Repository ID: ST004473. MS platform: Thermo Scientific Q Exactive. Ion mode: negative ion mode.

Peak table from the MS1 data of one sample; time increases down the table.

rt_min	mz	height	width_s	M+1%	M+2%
8.47	342.029	2.1e5	21	-	-
8.48	87.045	8.1e5	3	-	-
8.48	130.030	4.1e5	2	-	-
8.48	129.092	3.1e5	249	-	-
8.48	156.005	2.0e5	65	-	-
8.48	260.060	7.7e5	27	-	-
8.48	157.123	6.5e5	349	-	-
8.48	125.900	3.6e5	9	-	-
8.48	140.963	2.5e5	13	-	-
8.49	87.009	7.1e5	2	-	-
8.49	128.035	7.1e5	12	-	-
8.49	340.034	5.2e5	27	14	-
8.49	130.143	4.5e5	4	-	-
8.49	164.151	5.8e5	2	-	-
8.49	106.041	4.3e5	1	-	-
8.50	117.019	8.2e5	3	7	-
8.50	165.069	6.2e5	29	-	-
8.50	115.076	6.1e5	3	-	-
8.50	130.145	4.5e5	3	-	-
8.50	101.025	4.3e5	3	-	-
8.51	164.153	5.1e5	3	-	-
8.52	123.902	9.5e5	5	-	-
8.52	87.009	7.9e5	3	-	-
8.52	130.040	1.5e6	5	-	-
8.52	87.045	8.3e5	16	-	-
8.52	86.000	8.2e5	4	-	-
8.52	126.905	6.6e5	4	-	-
8.52	295.167	2.5e5	20	24	-
8.53	163.992	5.3e5	5	-	-
8.53	130.031	5.4e5	3	-	-
8.54	164.138	1.7e6	3	10	-
8.54	101.061	5.2e5	3	-	-
8.54	141.070	2.7e5	5	-	-
8.54	101.024	4.8e5	5	-	-
8.55	119.017	1.3e6	8	-	-
8.55	164.139	1.5e6	2	11	-
8.55	525.665	3.9e5	14	26	-
8.56	115.076	7.3e5	5	9	-
8.56	164.005	1.5e6	4	9	-
8.56	74.024	2.3e5	9	-	-
8.57	164.151	5.0e5	3	-	-
8.57	86.000	8.1e5	5	-	-
8.58	87.009	7.1e5	3	-	-
8.58	130.031	7.6e5	4	-	-
8.58	163.992	4.5e5	4	-	-
8.59	164.138	1.4e6	2	-	-
8.59	242.078	4.9e5	32	-	-
8.60	126.905	6.8e5	4	-	-
8.60	130.136	1.7e6	2	-	-
8.60	73.029	6.5e5	7	-	-
8.60	125.900	3.5e5	5	-	-
8.61	164.005	1.3e6	2	-	-
8.61	130.143	7.4e5	2	-	-
8.61	317.148	4.0e5	21	-	-
8.61	140.963	2.6e5	5	-	-
8.61	116.973	6.5e5	95	-	-
8.62	87.009	7.8e5	3	-	-
8.63	101.024	4.8e5	5	-	-
8.63	130.030	7.3e5	2	-	-
8.63	126.905	6.8e5	2	-	-
8.63	115.076	5.9e5	4	-	-
8.64	119.017	1.3e6	5	5	-
8.64	173.004	2.6e5	51	-	-
8.65	164.140	1.1e6	2	-	-
8.65	86.000	7.7e5	3	-	-
8.65	125.900	3.0e5	3	-	-
8.66	164.006	1.0e6	2	10	-
8.67	130.137	5.4e5	1	-	-
8.67	164.138	9.5e5	2	-	-
8.67	92.034	4.0e5	3	-	-
8.67	140.962	2.3e5	2	-	-
8.68	106.041	4.6e5	1	-	-
8.69	105.989	7.7e5	8	-	-
8.69	92.928	4.0e5	13	-	-
8.69	140.964	2.9e5	5	-	-
8.69	164.005	8.9e5	3	-	-
8.69	86.000	7.8e5	1	-	-
8.69	101.061	4.9e5	3	-	-
8.70	130.143	1.0e6	2	-	-
8.70	87.009	7.7e5	4	-	-
8.70	92.035	4.2e5	45	-	-
8.71	164.151	2.7e5	5	-	-
8.72	86.000	7.6e5	2	-	-
8.72	125.900	3.1e5	6	-	-
8.73	126.905	6.2e5	2	-	-
8.73	524.657	2.2e5	15	-	-
8.73	101.061	4.8e5	4	-	-
8.73	74.025	2.1e5	4	-	-
8.74	164.005	6.9e5	2	-	-
8.74	140.963	2.8e5	4	-	-
8.74	106.041	2.1e5	2	-	-
8.75	73.029	5.8e5	5	-	-
8.75	101.024	5.3e5	8	-	-
8.75	130.029	7.5e5	5	-	-
8.75	164.003	5.7e5	3	-	-
8.76	164.138	6.2e5	3	-	-
8.76	130.144	1.2e6	4	-	-
8.76	86.000	7.8e5	12	-	-
8.76	141.070	2.9e5	3	-	-
8.78	119.947	5.6e5	2	-	-
8.78	199.170	2.7e5	171	-	-
8.78	115.076	7.3e5	6	-	-
8.78	126.905	6.9e5	3	-	-
8.78	101.061	5.0e5	2	-	-
8.79	119.017	1.3e6	7	-	-
8.80	125.900	3.0e5	7	-	-
8.80	140.964	3.0e5	5	-	-
8.80	130.144	1.2e6	3	8	-
8.80	105.989	7.4e5	9	-	-
8.81	119.947	5.7e5	3	-	-
8.81	73.029	5.5e5	2	-	-
8.82	115.076	7.0e5	2	-	-
8.82	123.048	4.4e5	21	-	-
8.82	74.025	2.3e5	6	-	-
8.83	130.031	1.4e6	2	-	-
8.83	101.061	5.0e5	5	-	-
8.83	115.040	8.2e5	4	-	-
8.84	87.009	7.4e5	9	-	-
8.84	115.077	6.3e5	20	-	-
8.84	94.925	2.7e5	12	-	-
8.84	190.043	2.2e5	25	-	-
8.85	417.322	2.9e5	160	-	-
8.86	130.142	3.6e5	2	-	-
8.87	179.038	9.7e5	3	-	-
8.87	119.947	6.0e5	3	-	-
8.87	141.071	2.9e5	4	-	-
8.89	119.947	5.4e5	4	-	-
8.89	227.202	2.9e5	153	-	-
8.89	166.064	2.6e5	31	-	-
8.89	130.029	1.3e6	2	-	-
8.89	164.004	2.8e5	2	-	-
8.90	119.017	1.5e6	6	-	-
8.90	101.024	4.7e5	10	-	-
8.90	101.061	4.3e5	8	-	-
8.90	130.031	1.7e6	1	-	-
8.90	73.029	5.3e5	6	-	-
8.90	228.064	2.7e5	50	-	-
8.91	75.009	1.1e6	4	-	-
8.92	226.075	1.5e6	31	-	-
8.92	215.129	8.5e5	22	-	-
8.92	252.083	2.6e5	45	-	-
8.92	293.176	2.3e5	52	-	-
8.92	283.164	1.4e6	16	-	-
8.92	190.108	4.3e5	26	-	-
8.92	131.042	3.8e5	5	-	-
8.93	119.017	1.5e6	4	-	-
8.93	306.050	9.1e5	50	11	-
8.93	261.182	8.6e5	16	-	-
8.93	105.989	8.1e5	9	-	-
8.93	214.070	4.1e5	40	-	-
8.93	268.122	2.3e5	23	-	-
8.94	131.084	1.4e6	52	-	-
8.94	188.046	6.8e5	32	-	-
8.94	125.900	3.3e5	5	-	-
8.94	140.963	2.7e5	3	-	-
8.94	379.118	2.1e5	14	-	-
8.95	75.009	1.1e6	2	-	-
8.95	179.038	1.0e6	5	-	-
8.95	87.009	7.0e5	3	3	-
8.95	98.967	5.4e5	25	-	-
8.96	131.044	2.7e5	2	-	-
8.96	294.094	2.4e5	48	-	-
8.96	119.947	5.5e5	5	-	-
8.97	170.080	9.9e5	32	8	-
8.97	377.123	4.7e5	18	-	-
8.97	92.928	3.3e5	15	-	-
8.97	125.900	3.1e5	2	-	-
8.97	265.075	3.5e5	103	-	-
8.98	130.145	1.7e6	2	8	-
8.99	215.065	2.3e5	42	-	-
8.99	101.024	4.8e5	4	-	-
8.99	106.041	2.7e5	2	-	-
9.00	179.038	9.3e5	5	-	-
9.00	141.070	3.0e5	4	-	-
9.00	130.143	1.7e6	3	-	-
9.01	130.030	1.7e6	3	-	-
9.01	87.009	7.0e5	6	-	-
9.02	94.925	2.3e5	19	-	-
9.03	130.031	1.4e6	2	-	-
9.03	131.035	6.6e5	6	10	-
9.03	308.045	3.9e5	45	-	-
9.04	130.145	1.5e6	3	-	-
9.04	119.947	5.2e5	4	-	-
9.05	126.905	5.8e5	11	-	-
9.05	125.900	3.8e5	4	-	-
9.05	73.029	5.0e5	2	-	-
9.06	106.041	2.5e5	2	-	-
9.07	115.040	9.0e5	16	-	-
9.07	179.038	8.6e5	8	-	-
9.07	130.031	1.5e6	3	-	-
9.08	74.024	2.0e5	3	-	-
9.08	130.143	1.3e6	2	-	-
9.08	86.000	7.6e5	11	-	-
9.09	131.035	4.9e5	2	-	-
9.10	101.024	4.8e5	5	-	-
9.11	73.029	5.0e5	3	-	-
9.11	87.009	7.1e5	2	-	-
9.11	119.947	4.6e5	3	-	-
9.11	101.061	4.1e5	7	7	-
9.11	74.024	2.1e5	2	-	-
9.12	130.142	7.1e5	3	-	-
9.13	130.144	1.4e6	7	-	-
9.13	86.000	8.9e5	3	-	-
9.13	130.032	7.4e5	3	-	-
9.13	131.138	2.6e5	7	-	-
9.14	123.048	4.0e5	2	-	-
9.14	74.025	2.1e5	5	-	-
9.14	201.113	8.6e5	18	-	-
9.15	126.905	6.0e5	4	-	-
9.15	73.029	4.8e5	4	-	-
9.16	119.947	5.2e5	8	-	-
9.17	126.905	5.7e5	3	-	-
9.18	87.009	7.1e5	5	-	-
9.18	101.024	4.9e5	11	-	-
9.19	119.017	1.2e6	18	-	-
9.19	115.077	5.8e5	5	-	-
9.19	125.900	3.5e5	9	-	-
9.21	123.048	3.7e5	4	-	-
9.21	88.004	2.4e5	114	-	-
9.22	115.040	8.7e5	4	-	-
9.22	73.029	4.5e5	4	-	-
9.22	126.905	6.3e5	3	-	-
9.23	123.048	3.8e5	1	-	-
9.23	282.085	2.9e5	30	-	-
9.23	115.077	5.6e5	10	-	-
9.24	130.143	9.0e5	2	8	-
9.25	179.038	8.2e5	6	-	-
9.25	87.009	7.6e5	8	-	-
9.27	126.905	5.3e5	2	-	-
9.28	179.038	8.6e5	19	-	-
9.28	106.041	2.3e5	1	-	-
9.29	119.947	4.2e5	4	-	-
9.30	126.905	5.7e5	3	-	-
9.30	73.029	4.7e5	3	-	-
9.30	98.967	3.4e5	3	-	-
9.33	86.000	8.1e5	15	-	-
9.33	126.905	6.1e5	3	-	-
9.33	130.142	2.3e5	3	-	-
9.34	124.984	2.6e5	61	-	-
9.35	73.029	3.9e5	4	-	-
9.36	130.145	1.1e6	9	-	-
9.36	98.967	4.4e5	78	-	-
9.37	130.031	1.2e6	3	-	-
9.37	119.947	4.9e5	6	-	-
9.39	101.024	4.9e5	2	-	-
9.40	130.144	1.3e6	10	-	-
9.40	87.009	7.3e5	6	-	-
9.40	288.077	5.9e5	52	-	-
9.40	131.035	3.9e5	12	-	-
9.40	130.031	1.3e6	1	-	-
9.40	103.040	3.7e5	3	-	-
9.40	74.025	2.3e5	6	-	-
9.41	126.905	6.1e5	5	-	-
9.42	73.029	4.3e5	2	-	-
9.42	134.865	3.9e5	90	-	-
9.42	128.072	2.7e5	49	-	-
9.43	74.025	2.2e5	5	-	-
9.44	101.024	5.1e5	4	-	-
9.44	123.048	3.6e5	5	-	-
9.45	115.040	9.0e5	13	-	-
9.45	119.947	4.2e5	19	-	-
9.45	136.863	2.0e5	38	-	-
9.45	101.061	3.8e5	3	-	-
9.45	103.040	3.5e5	3	-	-
9.46	125.900	4.3e5	16	-	-
9.47	87.009	6.7e5	4	-	-
9.47	103.040	3.6e5	1	-	-
9.48	130.144	1.1e6	6	7	-
9.48	126.905	5.6e5	1	-	-
9.48	92.035	3.4e5	5	-	-
9.50	115.040	8.5e5	2	-	-
9.50	130.031	1.1e6	6	-	-
9.50	132.868	5.6e5	79	-	-
9.51	141.070	3.9e5	9	-	-
9.52	119.017	9.1e5	4	-	-
9.52	73.029	4.0e5	5	-	-
9.52	74.025	2.1e5	5	-	-
9.53	143.992	2.1e5	56	-	-
9.55	103.040	3.8e5	3	-	-
9.57	119.017	7.5e5	4	-	-
9.57	115.076	4.8e5	2	-	-
9.58	140.963	3.7e5	3	-	-
9.58	146.046	2.7e5	13	7	-
9.59	283.078	3.2e5	20	13	-
9.60	130.032	5.0e5	3	-	-
9.61	122.033	3.0e5	233	-	-
9.61	133.050	2.1e5	32	-	-
9.62	131.035	3.2e5	7	-	-
9.63	179.038	6.7e5	4	-	-
9.64	150.039	6.9e5	33	10	-
9.65	87.009	7.2e5	62	-	-
9.66	130.038	8.8e5	4	-	-
9.66	128.036	5.7e5	2	-	-
9.67	112.986	8.4e5	122	-	-
9.67	130.144	5.6e5	7	-	-
9.67	233.021	2.1e5	29	-	-
9.67	106.041	2.2e5	2	-	-
9.68	130.032	4.3e5	2	-	-
9.69	74.025	2.1e5	3	-	-
9.71	130.135	1.3e6	8	-	-
9.72	223.020	4.6e5	54	-	-
9.72	140.964	4.0e5	12	-	-
9.72	299.006	2.8e5	30	-	-
9.73	230.047	7.1e5	29	-	-
9.74	141.069	3.3e5	6	-	-
9.75	130.031	3.4e5	2	-	-
9.75	130.145	3.2e5	3	-	-
9.76	142.020	1.4e6	87	-	-
9.77	143.021	2.7e5	89	-	-
9.78	130.135	8.8e5	2	-	-
9.78	140.965	2.7e5	6	-	-
9.79	141.071	4.0e5	2	-	-
9.79	236.971	3.1e5	43	-	-
9.80	141.069	3.0e5	3	-	-
9.82	74.025	2.1e5	4	-	-
9.83	75.009	1.2e6	106	-	-
9.84	140.963	4.1e5	7	-	-
9.84	234.976	7.7e5	46	-	-
9.85	115.004	2.1e5	8	-	-
9.86	130.134	6.4e5	4	-	-
9.89	201.026	1.1e6	39	-	-
9.89	218.006	5.0e5	37	-	-
9.89	192.959	2.1e5	30	-	-
9.90	130.135	5.8e5	3	-	-
9.91	141.071	3.6e5	3	-	-
9.92	360.072	8.3e5	10	-	-
9.92	132.868	5.1e5	35	-	-
9.92	125.900	5.4e5	33	-	-
9.92	140.964	3.1e5	6	-	-
9.93	174.992	1.4e6	33	-	-
9.95	231.124	5.2e5	7	-	-
9.95	298.161	2.6e5	7	-	-
9.96	322.069	8.3e5	5	8	-
9.97	201.113	7.7e5	7	13	-
9.97	132.982	5.4e5	9	-	-
9.97	199.969	3.9e5	9	-	-
9.97	90.971	3.6e5	7	-	-
9.97	319.095	2.5e5	9	-	-
9.97	259.074	5.6e5	7	10	-
9.97	142.996	4.3e5	52	-	-
9.97	299.092	2.7e5	6	-	-
9.98	199.098	3.2e5	8	-	-
9.98	243.124	3.2e5	9	-	-
9.98	207.030	2.3e5	6	-	-
9.98	196.062	1.2e6	8	10	-
9.98	187.072	6.5e5	5	-	-
9.98	153.019	4.9e5	5	-	-
9.98	105.019	4.1e5	8	-	-
9.98	197.082	3.9e5	6	-	-
9.99	217.108	1.4e6	6	11	-
9.99	229.072	8.0e5	6	11	-
9.99	213.041	6.5e5	7	11	-
9.99	227.056	6.0e5	6	11	-
9.99	229.108	5.9e5	6	-	-
9.99	257.067	5.5e5	6	-	-
9.99	259.119	5.2e5	7	13	-
9.99	245.103	4.9e5	7	-	-
9.99	247.119	3.7e5	6	-	-
9.99	287.114	3.7e5	6	15	-
9.99	241.072	3.0e5	6	-	-
9.99	221.067	2.9e5	6	-	-
9.99	289.093	2.5e5	7	-	-
9.99	155.071	2.0e5	7	-	-
9.99	216.099	1.4e6	6	-	-
9.99	217.072	1.4e6	8	-	-
9.99	203.056	1.3e6	6	10	-
9.99	215.056	1.1e6	7	10	-
9.99	215.093	9.5e5	7	-	-
9.99	189.077	9.2e5	8	-	-
9.99	259.082	7.4e5	7	-	-
9.99	243.051	6.7e5	6	11	-
9.99	219.088	6.0e5	6	12	-
9.99	243.087	5.0e5	7	13	-
9.99	199.061	5.0e5	7	-	-
9.99	245.067	4.7e5	7	-	-
9.99	257.103	4.4e5	7	-	-
9.99	275.078	4.2e5	7	-	-
9.99	221.046	3.7e5	6	-	-
9.99	303.109	3.6e5	6	-	-
9.99	108.029	3.5e5	11	-	-
9.99	197.009	3.5e5	5	-	-
9.99	103.040	3.4e5	77	-	-
9.99	233.103	3.4e5	6	-	-
9.99	185.082	3.3e5	9	-	-
9.99	231.099	3.1e5	7	-	-
9.99	203.093	3.1e5	6	-	-
9.99	279.095	2.9e5	6	-	-
9.99	247.082	2.8e5	7	-	-
9.99	200.020	2.8e5	6	-	-
9.99	261.098	2.5e5	7	-	-
9.99	271.119	2.4e5	7	-	-
9.99	185.045	2.2e5	7	-	-
9.99	317.125	2.2e5	6	-	-
9.99	171.030	2.1e5	7	-	-
9.99	306.041	2.0e5	6	-	-
9.99	275.114	2.0e5	7	-	-
10.00	231.088	1.4e6	6	11	-
10.00	127.077	1.2e6	6	9	-
10.00	157.014	6.9e5	6	-	-
10.00	99.045	6.0e5	6	-	-
